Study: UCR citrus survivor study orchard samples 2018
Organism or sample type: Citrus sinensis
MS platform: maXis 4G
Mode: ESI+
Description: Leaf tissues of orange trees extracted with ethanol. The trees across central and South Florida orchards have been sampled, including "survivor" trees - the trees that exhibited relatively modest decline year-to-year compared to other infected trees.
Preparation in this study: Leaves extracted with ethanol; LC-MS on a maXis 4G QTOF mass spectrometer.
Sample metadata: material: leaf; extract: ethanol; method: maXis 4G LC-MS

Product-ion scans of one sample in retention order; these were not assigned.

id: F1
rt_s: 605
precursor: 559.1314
mz: [84.080, 99.081, 99.115, 125.095, 137.060, 141.132, 155.011, 171.117, 197.118, 204.879, 207.031, 223.064, 225.061, 227.043, 239.091, 255.120, 269.003, 279.119, 285.013, 288.010, 300.053, 312.987, 314.223, 355.068, 356.083, 357.058, 358.067, 361.035, 372.107, 373.095, 394.243, 533.414, 535.023, 557.270, 557.376, 559.132]
I: [9, 9, 10, 10, 10, 10, 9, 9, 9, 9, 16, 18, 19, 8, 9, 9, 9, 12, 19, 9, 11, 9, 9, 18, 10, 12, 21, 12, 14, 13, 11, 12, 10, 10, 21, 999]

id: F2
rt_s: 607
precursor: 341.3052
mz: [95.047, 99.114, 109.101, 115.074, 123.039, 135.046, 137.056, 141.053, 149.916, 152.059, 153.047, 157.000, 178.082, 192.075, 192.110, 229.053, 229.085, 230.095, 243.178, 253.174, 265.088, 267.151, 272.124, 282.082, 283.122, 283.154, 298.982, 313.212, 321.213, 322.179, 322.288, 326.192, 330.199, 339.183, 339.264, 341.308]
I: [64, 76, 66, 84, 54, 74, 64, 62, 43, 78, 64, 62, 80, 51, 56, 51, 52, 56, 70, 66, 39, 37, 41, 60, 68, 54, 68, 41, 146, 41, 64, 74, 60, 52, 51, 999]

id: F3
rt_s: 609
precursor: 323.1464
mz: [97.100, 111.116, 121.104, 129.093, 157.102, 167.088, 174.075, 183.083, 187.079, 191.070, 213.051, 229.051, 235.147, 235.210, 236.855, 236.893, 241.089, 243.072, 255.062, 256.073, 265.254, 266.138, 269.122, 271.087, 277.214, 279.908, 281.072, 282.089, 283.261, 284.295, 285.125, 285.299, 291.108, 294.990, 297.114, 323.149]
I: [71, 89, 71, 75, 119, 75, 68, 68, 73, 71, 125, 135, 73, 73, 71, 98, 75, 68, 219, 87, 198, 84, 84, 91, 91, 87, 422, 166, 162, 490, 73, 253, 84, 73, 374, 999]

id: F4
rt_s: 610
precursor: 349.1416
mz: [81.069, 84.939, 111.077, 111.120, 147.041, 147.112, 171.121, 179.102, 201.168, 205.158, 213.048, 221.052, 228.070, 265.074, 273.088, 291.189, 293.211, 294.211, 297.104, 310.052, 311.345, 340.787, 347.139, 347.255, 349.138]
I: [138, 69, 76, 90, 78, 99, 83, 67, 76, 69, 74, 44, 48, 92, 74, 74, 178, 62, 72, 60, 76, 48, 74, 46, 999]

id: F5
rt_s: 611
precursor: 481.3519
mz: [79.053, 95.077, 119.082, 121.062, 123.041, 125.023, 136.049, 136.933, 148.996, 191.106, 210.090, 251.070, 251.133, 252.074, 253.968, 268.122, 270.077, 275.025, 281.342, 286.894, 297.132, 311.211, 321.319, 323.231, 329.177, 333.272, 347.218, 351.187, 415.302, 423.217, 449.298, 478.263, 479.237, 479.307, 479.337, 481.352]
I: [37, 41, 28, 25, 38, 35, 30, 23, 32, 38, 33, 322, 36, 103, 23, 28, 36, 28, 26, 27, 26, 48, 25, 24, 23, 43, 39, 28, 27, 32, 29, 30, 43, 28, 50, 999]

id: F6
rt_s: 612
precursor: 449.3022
mz: [109.102, 117.099, 133.084, 155.008, 175.147, 179.102, 181.123, 182.057, 183.041, 184.048, 184.883, 184.952, 187.148, 195.061, 212.931, 217.051, 221.078, 221.979, 223.149, 290.106, 311.127, 313.248, 317.132, 327.146, 369.209, 375.071, 385.341, 389.339, 402.836, 413.345, 414.326, 423.664, 430.844, 446.314, 447.234, 447.346]
I: [230, 113, 126, 298, 110, 87, 103, 87, 999, 129, 107, 94, 152, 136, 97, 107, 110, 133, 110, 110, 116, 120, 107, 120, 107, 129, 107, 100, 149, 158, 107, 110, 171, 149, 113, 410]

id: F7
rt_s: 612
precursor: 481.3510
mz: [122.100, 137.059, 140.070, 172.954, 181.081, 183.059, 183.103, 184.898, 194.084, 226.950, 228.234, 246.213, 251.067, 251.126, 252.074, 253.833, 269.077, 274.132, 277.013, 283.113, 284.814, 322.197, 351.142, 359.248, 377.210, 380.913, 387.264, 418.915, 441.340, 443.287, 465.377, 478.246, 479.253, 479.330, 479.389, 481.351]
I: [57, 46, 70, 78, 46, 54, 49, 64, 61, 51, 65, 53, 916, 46, 109, 62, 168, 49, 65, 62, 46, 56, 61, 78, 59, 57, 59, 51, 56, 62, 49, 70, 75, 85, 93, 999]

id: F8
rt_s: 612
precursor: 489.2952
mz: [123.105, 123.121, 131.052, 148.067, 148.998, 161.074, 176.078, 177.058, 184.948, 203.106, 213.058, 228.010, 228.075, 229.087, 243.096, 245.137, 246.033, 251.071, 261.181, 265.086, 271.053, 311.140, 341.316, 346.690, 356.188, 360.252, 367.686, 387.262, 426.914, 427.351, 435.338, 469.365, 470.401, 487.207, 487.376, 489.296]
I: [112, 119, 83, 71, 83, 76, 64, 81, 64, 71, 78, 88, 69, 176, 74, 93, 95, 95, 105, 143, 78, 71, 176, 107, 69, 88, 93, 83, 76, 102, 67, 78, 78, 131, 81, 999]

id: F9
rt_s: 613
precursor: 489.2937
mz: [83.086, 131.004, 144.987, 166.940, 169.051, 175.035, 175.109, 183.099, 190.060, 209.068, 211.099, 229.050, 229.083, 259.094, 261.069, 266.091, 299.144, 314.673, 321.101, 323.264, 341.291, 359.246, 367.322, 378.218, 381.297, 404.155, 416.293, 419.258, 430.063, 448.202, 451.261, 483.175, 486.421, 487.216, 487.368, 489.292]
I: [182, 81, 91, 74, 72, 76, 72, 93, 93, 81, 112, 81, 158, 100, 86, 76, 117, 84, 76, 93, 79, 179, 120, 88, 167, 79, 96, 74, 100, 100, 93, 79, 93, 112, 88, 999]

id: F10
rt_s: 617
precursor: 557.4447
mz: [83.008, 95.082, 121.064, 136.932, 137.057, 152.042, 153.049, 199.055, 221.117, 234.063, 241.140, 245.157, 249.112, 254.165, 255.082, 323.229, 334.268, 341.231, 359.248, 375.212, 375.729, 378.288, 378.687, 378.791, 379.294, 381.282, 387.787, 416.228, 433.175, 446.799, 512.230, 515.321, 523.282, 554.551, 555.289, 555.350]
I: [39, 39, 37, 41, 37, 37, 76, 47, 54, 57, 56, 124, 42, 38, 42, 105, 49, 130, 41, 58, 41, 999, 48, 653, 64, 40, 40, 38, 46, 38, 40, 40, 72, 49, 143, 64]

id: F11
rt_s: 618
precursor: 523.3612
mz: [95.090, 153.095, 163.083, 166.083, 169.977, 207.072, 209.076, 211.096, 221.121, 245.173, 265.082, 266.092, 267.096, 268.084, 269.087, 281.075, 282.075, 293.183, 294.177, 295.144, 314.282, 322.110, 332.947, 341.309, 345.206, 381.319, 481.172, 482.248, 482.379, 520.158, 520.395, 520.729, 521.240, 521.343, 521.396, 523.362]
I: [107, 160, 135, 207, 104, 113, 101, 113, 101, 110, 185, 170, 101, 107, 113, 317, 101, 113, 101, 138, 119, 110, 104, 104, 94, 132, 97, 94, 160, 94, 160, 113, 135, 173, 116, 999]

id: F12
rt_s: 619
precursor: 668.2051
mz: [345.244, 413.335, 450.090, 463.099, 464.103, 465.110, 466.101, 476.064, 477.112, 478.116, 479.124, 480.124, 481.137, 491.093, 492.098, 493.106, 494.150, 495.112, 495.159, 496.149, 497.154, 506.113, 507.113, 508.125, 509.114, 521.136, 522.146, 523.136, 524.141, 537.173, 594.169, 595.173, 596.168, 597.167, 598.171, 668.203]
I: [43, 46, 34, 35, 44, 53, 25, 30, 29, 84, 101, 35, 83, 36, 131, 88, 556, 32, 164, 249, 96, 194, 120, 92, 27, 71, 73, 71, 53, 80, 999, 445, 463, 169, 42, 392]

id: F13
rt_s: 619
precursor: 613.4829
mz: [76.046, 82.080, 109.100, 127.121, 131.086, 137.097, 145.102, 151.036, 161.130, 187.108, 211.149, 220.175, 235.160, 239.088, 254.043, 268.122, 269.149, 273.130, 281.138, 286.010, 289.212, 293.150, 293.211, 333.243, 335.258, 337.241, 337.275, 375.210, 463.822, 490.283, 491.359, 546.991, 584.315, 611.377, 611.470, 613.488]
I: [106, 103, 151, 236, 218, 103, 227, 121, 100, 142, 142, 109, 124, 127, 106, 106, 112, 106, 139, 139, 124, 121, 154, 121, 321, 157, 118, 112, 148, 109, 103, 115, 103, 112, 291, 999]

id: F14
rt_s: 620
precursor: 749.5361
mz: [95.083, 110.143, 113.102, 123.085, 123.118, 125.101, 137.095, 142.979, 148.997, 162.145, 184.074, 214.169, 226.949, 254.099, 259.206, 273.180, 324.230, 419.763, 423.341, 469.270, 485.284, 493.393, 494.775, 507.411, 522.036, 542.042, 569.189, 601.519, 623.532, 657.283, 714.160, 745.480, 746.500, 747.367, 747.485, 749.539]
I: [31, 24, 29, 27, 24, 24, 26, 27, 185, 29, 22, 24, 34, 26, 34, 36, 29, 24, 24, 29, 28, 24, 32, 38, 31, 22, 24, 31, 27, 26, 25, 54, 89, 47, 109, 999]

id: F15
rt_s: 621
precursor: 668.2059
mz: [345.242, 453.113, 464.105, 466.111, 478.117, 479.123, 480.124, 481.133, 491.083, 492.098, 492.132, 493.094, 494.099, 494.154, 495.111, 495.153, 496.151, 497.156, 506.115, 507.127, 508.116, 510.111, 520.131, 521.144, 522.143, 523.139, 524.143, 537.168, 538.191, 555.131, 567.168, 594.170, 595.174, 596.170, 597.169, 668.207]
I: [93, 34, 57, 42, 56, 120, 45, 60, 48, 113, 34, 76, 109, 426, 79, 129, 291, 112, 213, 113, 75, 40, 73, 63, 42, 50, 81, 67, 36, 35, 42, 999, 420, 347, 131, 407]

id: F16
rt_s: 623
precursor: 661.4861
mz: [81.066, 97.067, 113.062, 116.071, 121.102, 125.063, 135.080, 175.143, 181.086, 187.108, 195.043, 196.153, 205.192, 211.038, 235.042, 285.139, 295.012, 299.114, 311.144, 319.107, 338.302, 349.005, 349.144, 365.242, 393.167, 403.191, 431.281, 479.078, 480.514, 517.224, 524.099, 621.357, 628.465, 658.268, 659.275, 661.488]
I: [10, 11, 13, 10, 10, 13, 16, 10, 18, 11, 10, 12, 10, 14, 12, 10, 10, 10, 11, 12, 10, 11, 12, 11, 14, 28, 10, 11, 10, 11, 10, 9, 10, 44, 19, 999]

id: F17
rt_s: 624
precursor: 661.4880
mz: [90.977, 109.102, 123.043, 158.997, 179.067, 181.084, 195.106, 200.046, 209.140, 211.097, 224.008, 251.135, 271.126, 276.874, 278.057, 291.159, 323.102, 334.098, 345.215, 360.179, 369.984, 376.191, 403.190, 407.325, 439.134, 579.170, 613.565, 614.419, 641.435, 642.876, 658.332, 658.368, 658.534, 659.329, 659.391, 661.488]
I: [13, 15, 14, 16, 16, 13, 26, 13, 16, 18, 15, 15, 18, 16, 20, 15, 17, 23, 15, 19, 18, 18, 31, 14, 16, 17, 15, 15, 17, 13, 22, 14, 13, 23, 21, 999]

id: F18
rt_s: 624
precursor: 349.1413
mz: [124.935, 136.061, 155.017, 185.123, 187.065, 190.059, 208.984, 213.059, 218.123, 228.085, 245.116, 291.232, 295.126, 307.996, 311.131, 333.279, 347.195, 347.292, 349.144]
I: [93, 79, 63, 101, 79, 65, 112, 71, 114, 73, 68, 65, 44, 95, 63, 79, 57, 57, 999]

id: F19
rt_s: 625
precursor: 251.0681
mz: [83.927, 97.095, 105.071, 107.084, 115.078, 121.059, 137.064, 137.095, 154.022, 198.122, 218.867, 234.129, 235.167, 239.887, 248.292, 248.960, 249.190, 251.070]
I: [150, 67, 92, 130, 176, 54, 196, 176, 155, 155, 130, 146, 121, 100, 79, 67, 130, 999]

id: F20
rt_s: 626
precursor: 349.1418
mz: [76.958, 114.100, 169.022, 183.878, 205.198, 209.951, 233.069, 234.119, 245.080, 249.119, 253.149, 263.121, 291.124, 291.154, 307.262, 308.020, 321.040, 331.176, 345.243, 347.182, 347.251, 349.143]
I: [168, 143, 80, 105, 122, 88, 97, 113, 348, 151, 139, 151, 113, 55, 105, 143, 130, 164, 180, 222, 277, 999]

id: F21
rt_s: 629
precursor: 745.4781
mz: [80.947, 81.069, 123.116, 148.998, 150.100, 153.092, 211.082, 263.236, 266.942, 293.217, 301.213, 325.221, 339.286, 345.243, 391.106, 393.172, 408.981, 425.335, 447.290, 460.058, 465.237, 467.234, 507.399, 573.477, 597.485, 599.496, 605.484, 617.458, 619.471, 620.476, 621.463, 693.393, 736.608, 742.510, 742.592, 745.472]
I: [65, 63, 106, 479, 76, 95, 87, 65, 72, 65, 103, 76, 139, 70, 74, 66, 70, 99, 112, 82, 103, 65, 80, 65, 184, 66, 68, 104, 196, 91, 65, 82, 68, 65, 95, 999]

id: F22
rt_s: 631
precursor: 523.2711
mz: [81.031, 101.060, 119.084, 133.082, 138.909, 151.111, 172.917, 209.080, 221.139, 227.126, 229.108, 243.065, 265.087, 266.093, 267.094, 267.198, 268.091, 269.134, 285.010, 291.157, 301.058, 306.107, 306.953, 339.191, 341.096, 342.061, 349.161, 351.174, 365.038, 399.371, 446.368, 455.357, 519.050, 521.243, 521.385, 523.276]
I: [106, 120, 95, 99, 109, 138, 113, 88, 95, 124, 88, 99, 353, 145, 106, 141, 92, 102, 124, 162, 109, 145, 117, 176, 134, 113, 113, 99, 106, 92, 99, 109, 109, 124, 95, 999]

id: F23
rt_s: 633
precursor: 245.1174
mz: [86.098, 103.053, 111.082, 131.049, 132.090, 133.053, 145.983, 153.066, 159.043, 161.059, 162.070, 173.058, 174.061, 175.032, 175.080, 177.052, 178.055, 184.887, 187.041, 188.050, 189.056, 190.060, 191.060, 197.056, 201.055, 201.087, 202.058, 213.093, 214.064, 215.071, 228.082, 229.089, 230.063, 233.058, 243.105, 245.117]
I: [14, 13, 15, 19, 14, 13, 13, 14, 27, 23, 15, 33, 22, 18, 18, 28, 30, 16, 69, 20, 130, 111, 21, 22, 60, 16, 39, 20, 23, 28, 13, 32, 18, 15, 26, 999]

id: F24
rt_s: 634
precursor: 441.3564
mz: [107.084, 112.117, 121.102, 123.042, 133.104, 137.059, 151.107, 152.115, 161.106, 171.097, 171.115, 179.143, 183.051, 185.065, 189.068, 194.999, 195.082, 196.102, 205.198, 206.200, 207.175, 211.086, 219.212, 229.081, 247.168, 258.070, 295.156, 309.125, 335.124, 343.294, 369.162, 421.331, 425.421, 435.178, 439.250, 441.355]
I: [18, 20, 18, 23, 20, 22, 18, 20, 18, 19, 21, 20, 20, 19, 22, 19, 19, 19, 46, 25, 19, 22, 26, 18, 18, 20, 28, 20, 21, 35, 21, 18, 20, 21, 599, 999]

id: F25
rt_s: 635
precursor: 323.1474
mz: [81.067, 84.960, 97.028, 98.975, 105.032, 119.049, 121.030, 141.053, 146.075, 163.061, 166.076, 169.154, 175.152, 183.069, 203.025, 203.187, 209.088, 217.949, 229.046, 229.086, 237.112, 239.069, 241.047, 243.876, 249.113, 254.091, 255.073, 261.105, 266.020, 269.115, 269.179, 281.074, 291.688, 299.094, 310.201, 323.146]
I: [64, 85, 61, 125, 53, 50, 74, 53, 50, 53, 64, 72, 61, 68, 90, 94, 55, 61, 66, 59, 96, 92, 68, 68, 64, 61, 59, 64, 59, 59, 64, 118, 97, 101, 63, 999]

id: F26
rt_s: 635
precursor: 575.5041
mz: [81.033, 123.039, 125.057, 136.119, 143.069, 161.132, 184.008, 233.153, 243.174, 274.100, 281.074, 295.153, 301.171, 319.188, 329.119, 329.170, 345.237, 346.233, 346.955, 349.143, 363.271, 373.123, 381.147, 387.248, 461.246, 463.235, 495.475, 513.394, 530.412, 546.855, 558.402, 561.289, 573.353, 573.448, 573.478, 575.497]
I: [460, 108, 116, 105, 105, 100, 129, 143, 178, 92, 100, 89, 97, 102, 81, 94, 999, 132, 83, 625, 86, 94, 89, 89, 102, 100, 92, 97, 89, 100, 83, 94, 110, 175, 347, 565]

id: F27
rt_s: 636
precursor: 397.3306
mz: [103.062, 121.062, 123.111, 125.021, 137.062, 137.103, 139.082, 143.014, 149.051, 159.029, 180.957, 181.120, 183.064, 185.133, 188.929, 209.080, 232.045, 235.120, 236.175, 312.189, 313.078, 327.141, 335.160, 337.155, 363.324, 364.227, 365.161, 366.065, 368.149, 370.332, 381.329, 395.175, 397.332]
I: [26, 41, 73, 51, 89, 79, 69, 67, 57, 75, 41, 49, 35, 59, 63, 45, 49, 65, 83, 61, 43, 67, 57, 138, 41, 37, 39, 53, 47, 67, 67, 51, 999]

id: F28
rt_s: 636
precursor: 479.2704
mz: [98.021, 109.098, 137.058, 139.146, 153.000, 169.085, 175.032, 179.065, 183.138, 189.111, 195.053, 205.119, 207.993, 220.847, 229.092, 235.099, 244.108, 251.069, 252.079, 254.106, 255.059, 255.125, 269.087, 269.210, 292.076, 305.169, 309.125, 333.040, 355.159, 415.017, 439.160, 474.232, 477.236, 477.359, 477.401, 479.272]
I: [26, 26, 31, 27, 40, 27, 29, 27, 35, 39, 26, 33, 30, 40, 27, 46, 26, 362, 80, 31, 34, 35, 141, 27, 32, 31, 41, 26, 27, 28, 30, 38, 31, 45, 26, 999]

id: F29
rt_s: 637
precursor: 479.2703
mz: [99.082, 109.026, 139.038, 140.022, 151.111, 158.103, 160.037, 161.132, 162.908, 163.006, 179.098, 181.085, 186.981, 243.996, 251.009, 251.067, 251.159, 252.025, 252.074, 253.074, 269.080, 292.069, 315.026, 317.027, 333.359, 339.142, 359.164, 423.250, 434.940, 440.123, 442.119, 462.820, 477.268, 477.332, 477.386, 479.270]
I: [33, 30, 24, 51, 36, 40, 33, 38, 33, 29, 28, 50, 33, 37, 23, 600, 28, 27, 49, 40, 124, 34, 23, 25, 26, 32, 38, 24, 30, 37, 26, 30, 45, 109, 78, 999]

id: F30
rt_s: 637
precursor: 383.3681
mz: [97.093, 115.967, 125.021, 135.121, 137.057, 137.126, 143.049, 145.070, 148.116, 151.075, 161.135, 171.073, 190.143, 198.068, 229.085, 235.095, 257.084, 259.092, 263.956, 271.099, 278.117, 285.154, 297.122, 299.275, 303.166, 309.152, 313.146, 314.145, 323.146, 347.337, 361.010, 363.325, 367.197, 381.181, 381.308, 383.366]
I: [73, 73, 73, 83, 195, 83, 98, 71, 73, 73, 73, 98, 71, 81, 117, 176, 269, 173, 90, 73, 100, 115, 81, 81, 81, 103, 999, 269, 76, 76, 88, 81, 73, 213, 130, 520]

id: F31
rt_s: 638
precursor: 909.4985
mz: [127.039, 149.964, 163.041, 175.075, 201.053, 203.072, 217.048, 235.064, 253.118, 294.096, 327.122, 328.125, 330.140, 340.094, 341.135, 355.118, 356.127, 455.354, 467.356, 475.166, 476.163, 483.384, 500.164, 517.190, 527.390, 585.405, 593.333, 593.420, 594.420, 620.412, 621.407, 622.420, 745.478, 765.468, 873.466, 909.507]
I: [199, 76, 101, 79, 101, 104, 129, 76, 88, 70, 874, 356, 108, 88, 229, 68, 159, 74, 134, 86, 77, 71, 86, 114, 88, 94, 67, 999, 361, 131, 517, 160, 89, 199, 91, 138]

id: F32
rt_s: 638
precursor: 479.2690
mz: [77.039, 80.948, 137.055, 169.067, 176.970, 181.077, 201.006, 201.129, 222.091, 229.047, 231.211, 248.960, 250.185, 251.068, 251.134, 252.072, 261.104, 269.077, 273.220, 293.713, 314.896, 321.173, 345.167, 347.108, 365.306, 393.180, 413.211, 423.366, 429.253, 441.346, 457.534, 459.341, 470.173, 476.462, 477.211, 479.267]
I: [91, 91, 104, 75, 75, 75, 62, 52, 124, 85, 75, 108, 124, 999, 69, 189, 91, 98, 59, 85, 98, 108, 144, 82, 69, 104, 147, 82, 62, 91, 91, 108, 101, 85, 49, 470]

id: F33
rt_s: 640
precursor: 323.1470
mz: [93.067, 122.105, 127.042, 137.099, 145.107, 153.071, 159.117, 163.074, 165.065, 174.983, 177.908, 178.062, 191.038, 192.095, 199.069, 213.055, 215.071, 227.072, 239.069, 241.050, 254.099, 254.218, 255.068, 261.901, 265.129, 267.124, 271.098, 277.705, 281.072, 284.053, 285.112, 294.072, 297.111, 299.086, 300.094, 323.150]
I: [55, 64, 73, 57, 54, 61, 64, 73, 64, 48, 55, 47, 59, 50, 55, 100, 64, 66, 180, 149, 47, 57, 85, 59, 59, 74, 118, 50, 90, 64, 50, 47, 61, 126, 113, 999]

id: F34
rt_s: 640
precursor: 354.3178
mz: [75.025, 81.067, 85.041, 95.015, 97.103, 108.055, 117.042, 117.074, 131.089, 135.004, 146.973, 177.133, 196.072, 199.181, 209.070, 218.139, 223.099, 230.094, 244.107, 259.094, 272.089, 272.877, 276.196, 279.181, 313.125, 313.293, 331.057, 331.302, 332.191, 332.299, 332.341, 333.299, 349.312, 350.327, 352.182, 352.296]
I: [182, 123, 188, 141, 253, 188, 153, 182, 200, 223, 176, 159, 176, 188, 188, 118, 141, 176, 206, 182, 194, 141, 112, 153, 218, 617, 165, 999, 253, 123, 312, 200, 235, 229, 194, 194]

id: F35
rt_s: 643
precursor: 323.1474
mz: [109.104, 116.972, 127.078, 151.050, 155.088, 181.127, 202.872, 210.118, 213.069, 221.077, 222.090, 226.062, 227.075, 233.893, 239.070, 241.049, 243.898, 244.120, 260.051, 261.891, 265.086, 271.096, 281.080, 282.081, 285.116, 288.153, 288.871, 296.097, 297.112, 300.104, 310.925, 311.122, 321.134, 321.163, 321.250, 323.148]
I: [96, 66, 94, 88, 61, 77, 79, 92, 68, 66, 75, 90, 75, 70, 228, 96, 75, 103, 77, 120, 118, 188, 401, 123, 134, 72, 68, 70, 131, 140, 64, 129, 83, 66, 107, 999]

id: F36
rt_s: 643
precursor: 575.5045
mz: [79.057, 81.031, 91.053, 95.086, 109.104, 127.080, 139.073, 139.109, 186.071, 211.100, 243.167, 244.174, 294.872, 329.966, 345.241, 349.144, 350.146, 375.164, 390.179, 406.198, 419.220, 421.228, 433.198, 447.228, 453.372, 461.197, 461.217, 493.259, 499.237, 522.254, 540.365, 549.291, 572.443, 573.342, 573.489, 575.500]
I: [188, 485, 170, 149, 135, 135, 131, 177, 163, 142, 315, 251, 191, 142, 999, 627, 351, 163, 163, 177, 156, 174, 152, 205, 156, 152, 205, 223, 159, 177, 135, 227, 220, 177, 283, 903]

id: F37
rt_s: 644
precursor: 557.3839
mz: [81.068, 83.085, 100.051, 118.919, 122.103, 123.039, 139.072, 159.079, 163.147, 165.135, 165.167, 174.000, 177.090, 180.070, 193.088, 198.117, 211.113, 212.103, 223.130, 237.111, 243.068, 255.060, 289.257, 297.135, 327.164, 338.197, 341.302, 353.210, 368.256, 415.247, 439.211, 451.357, 497.344, 539.454, 555.287, 557.379]
I: [85, 74, 87, 140, 74, 81, 83, 81, 94, 115, 76, 83, 87, 83, 110, 74, 76, 74, 129, 108, 78, 83, 92, 81, 138, 69, 78, 74, 94, 92, 74, 85, 83, 71, 152, 999]

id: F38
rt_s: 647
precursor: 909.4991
mz: [127.038, 127.059, 133.100, 139.036, 167.071, 177.088, 187.080, 191.072, 203.070, 204.072, 229.053, 253.141, 277.142, 309.106, 327.123, 328.123, 341.135, 354.110, 355.116, 356.122, 415.135, 467.365, 471.125, 485.399, 517.169, 528.370, 569.380, 593.423, 594.427, 619.406, 621.417, 622.420, 671.296, 765.461, 766.472, 909.506]
I: [105, 75, 105, 73, 81, 75, 99, 112, 109, 97, 88, 86, 77, 75, 999, 166, 206, 72, 228, 89, 97, 140, 91, 131, 132, 77, 73, 846, 402, 131, 665, 316, 70, 120, 85, 112]

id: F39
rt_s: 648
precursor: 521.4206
mz: [81.071, 83.051, 83.081, 97.101, 98.961, 109.098, 121.068, 121.102, 147.114, 150.069, 158.966, 167.149, 185.152, 211.072, 248.882, 255.055, 261.228, 265.079, 267.090, 281.082, 286.096, 293.138, 304.213, 336.924, 359.293, 390.229, 401.213, 459.268, 459.337, 477.295, 479.269, 507.414, 519.344, 519.372, 519.406, 521.416]
I: [134, 140, 134, 99, 83, 131, 109, 115, 83, 124, 93, 102, 105, 93, 93, 153, 93, 249, 86, 230, 86, 112, 102, 86, 112, 96, 137, 89, 89, 118, 105, 86, 153, 160, 89, 999]

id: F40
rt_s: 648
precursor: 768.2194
mz: [128.947, 177.049, 197.977, 226.950, 251.072, 255.137, 268.105, 274.947, 281.081, 293.214, 325.217, 349.136, 389.124, 438.204, 439.317, 441.335, 467.119, 487.138, 487.236, 489.240, 495.391, 540.172, 566.831, 592.181, 644.535, 647.489, 678.193, 692.127, 716.536, 723.602, 724.227, 725.232, 726.221, 727.231, 765.473, 768.213]
I: [80, 74, 76, 99, 76, 74, 86, 72, 74, 80, 78, 105, 72, 78, 135, 124, 72, 76, 78, 118, 101, 74, 72, 69, 78, 72, 99, 76, 82, 80, 999, 202, 532, 76, 93, 747]
